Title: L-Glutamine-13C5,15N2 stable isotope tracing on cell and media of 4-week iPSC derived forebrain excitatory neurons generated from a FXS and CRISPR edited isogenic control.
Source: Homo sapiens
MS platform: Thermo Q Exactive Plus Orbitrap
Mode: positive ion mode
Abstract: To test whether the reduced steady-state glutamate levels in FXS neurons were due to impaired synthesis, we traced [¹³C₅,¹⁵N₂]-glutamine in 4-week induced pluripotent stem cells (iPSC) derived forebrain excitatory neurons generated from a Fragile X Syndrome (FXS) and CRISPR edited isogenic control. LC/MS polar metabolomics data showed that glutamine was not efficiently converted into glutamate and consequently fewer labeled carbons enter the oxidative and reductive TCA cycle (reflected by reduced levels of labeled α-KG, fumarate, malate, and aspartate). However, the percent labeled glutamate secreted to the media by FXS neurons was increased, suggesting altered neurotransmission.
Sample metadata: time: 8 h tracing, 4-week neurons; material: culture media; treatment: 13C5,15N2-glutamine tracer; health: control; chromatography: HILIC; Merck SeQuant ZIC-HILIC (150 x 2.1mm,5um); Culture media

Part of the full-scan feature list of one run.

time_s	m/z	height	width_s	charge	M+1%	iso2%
296	212.165	4.0e4	16	-	-	-
297	404.185	2.9e5	14	1	22	-
297	228.098	2.1e5	17	-	-	-
297	455.187	7.6e4	9	-	-	-
297	268.177	7.3e4	26	-	-	-
297	612.122	6.4e4	7	-	-	-
297	197.128	5.9e4	40	-	-	-
297	215.158	5.2e4	12	-	-	-
297	552.171	5.1e4	17	-	-	-
297	226.180	4.2e4	14	-	-	-
298	182.165	1.5e5	165	-	-	-
298	298.154	1.5e5	23	-	-	-
298	220.069	1.1e5	17	-	-	-
298	183.088	8.7e4	12	-	-	-
298	323.063	7.3e4	9	-	-	-
298	200.237	7.0e4	14	-	-	-
298	309.227	5.9e4	10	-	-	-
298	590.141	5.1e4	9	-	-	-
298	184.108	5.1e4	13	-	-	-
298	311.269	4.7e4	9	-	-	-
298	269.080	4.5e4	14	-	-	-
300	299.044	1.6e5	17	-	-	-
300	151.097	1.2e5	78	-	-	-
300	543.151	9.4e4	10	-	-	-
300	138.043	7.4e4	13	-	-	-
300	168.113	7.1e4	160	-	-	-
300	208.170	5.8e4	20	-	-	-
301	283.070	6.3e5	16	-	-	-
301	482.197	1.5e5	19	-	-	-
301	146.027	1.0e5	26	-	-	-
301	75.056	9.9e4	160	-	-	-
301	168.138	9.9e4	172	-	-	-
301	303.118	8.6e4	10	-	-	-
301	383.218	7.4e4	66	-	-	-
301	488.179	5.9e4	9	-	-	-
303	472.176	2.3e5	13	1	20	-
303	781.249	1.3e5	10	-	-	-
303	261.076	9.7e4	6	-	-	-
303	164.038	8.2e4	19	-	-	-
303	169.134	7.7e4	158	-	-	-
